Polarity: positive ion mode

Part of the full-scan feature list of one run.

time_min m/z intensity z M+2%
0.71 640.896 5.3e2 - -
0.71 638.897 4.3e2 - -
0.71 200.980 3.3e2 - -
0.71 642.892 3.0e2 - -
0.71 382.939 2.8e2 - -
0.71 669.853 2.8e2 - -
0.71 671.850 2.6e2 - -
0.71 670.853 2.4e2 - -
0.71 225.000 2.2e2 - -
0.71 413.896 2.0e2 - -
0.71 384.937 1.9e2 - -
0.71 268.958 1.8e2 - -
0.71 383.941 1.8e2 - -
0.71 114.994 1.4e2 - -
0.71 183.970 1.4e2 - -
0.71 643.882 1.4e2 - -
0.71 151.042 1.4e2 - -
0.71 410.933 1.3e2 - -
0.71 244.030 1.2e2 - -
0.71 414.902 1.1e2 - -
0.71 415.892 1.1e2 - -
0.71 524.915 1.1e2 - -
0.71 612.905 1.1e2 - -
0.71 673.848 1.0e2 1 -
0.71 613.891 9.4e1 - -
0.71 269.959 8.7e1 - -
0.71 273.982 8.2e1 - -
0.71 496.924 7.9e1 - -
0.71 411.937 7.7e1 - -
0.72 110.002 8.2e2 - -
0.72 223.996 6.0e2 - -
0.72 129.044 4.5e2 - -
0.72 182.968 4.3e2 - -
0.72 639.899 3.6e2 - -
0.72 111.014 3.2e2 - -
0.72 112.011 3.2e2 - -
0.72 243.027 3.1e2 - -
0.72 213.924 2.7e2 - -
0.72 140.967 2.6e2 - -
0.72 254.951 2.6e2 - -
0.72 225.996 2.4e2 1 -
0.72 184.969 1.7e2 - -
0.72 202.980 1.3e2 - -
0.72 130.046 1.1e2 - -
0.72 201.982 1.1e2 - -
0.72 270.955 1.0e2 - -
0.72 644.881 9.7e1 - -
0.72 555.876 9.1e1 1 67
0.72 525.916 8.9e1 - -
0.72 231.935 8.9e1 - -
0.72 610.904 8.6e1 - -
0.72 110.269 6.7e1 - -
0.72 754.875 6.5e1 - -
0.72 528.898 6.1e1 - -
0.73 129.043 4.0e2 - -
0.73 170.073 1.8e2 - -
0.73 526.911 1.1e2 - -
0.73 412.936 9.3e1 - -
0.73 131.044 8.4e1 - -
0.73 112.974 8.1e1 - -
0.73 444.847 7.5e1 - -
0.73 214.925 7.2e1 - -
0.73 386.933 6.9e1 - -
0.73 127.031 6.2e1 - -
0.74 128.026 1.6e2 - -
0.74 147.058 6.1e1 - -
0.76 320.875 1.1e3 - -
0.77 526.770 1.9e2 - -
0.78 544.742 2.7e2 - -
0.78 460.782 1.8e2 - -
0.79 464.743 2.8e2 - -
0.79 634.663 2.2e2 - -
0.79 800.589 1.9e2 - -
0.79 274.885 1.7e2 - -
0.79 802.584 1.6e2 - -
0.80 290.855 2.4e3 - -
0.80 206.889 1.5e3 - -
0.80 122.928 9.8e2 - -
0.80 292.857 7.7e2 - -
0.80 124.930 1.8e2 - -
0.80 892.518 9.7e1 - -
0.80 922.515 6.0e1 - -
0.81 208.980 1.0e3 - -
0.81 112.901 5.1e2 - -
0.82 204.877 2.8e2 - -
0.82 175.126 2.2e2 - -
0.83 185.040 6.3e2 - -
0.83 171.024 3.5e2 - -
0.84 174.902 1.7e2 - -
0.84 348.789 9.2e1 - -
0.84 305.145 8.5e1 - -
0.84 484.722 8.2e1 - -
0.84 105.116 7.8e1 - -
0.84 134.052 7.2e1 - -
0.85 130.052 5.2e2 1 -
0.85 258.119 1.7e2 - -
0.85 310.837 1.2e2 - -
0.85 120.070 7.3e1 - -
0.85 148.061 6.5e2 - -
0.85 102.059 1.8e2 - -
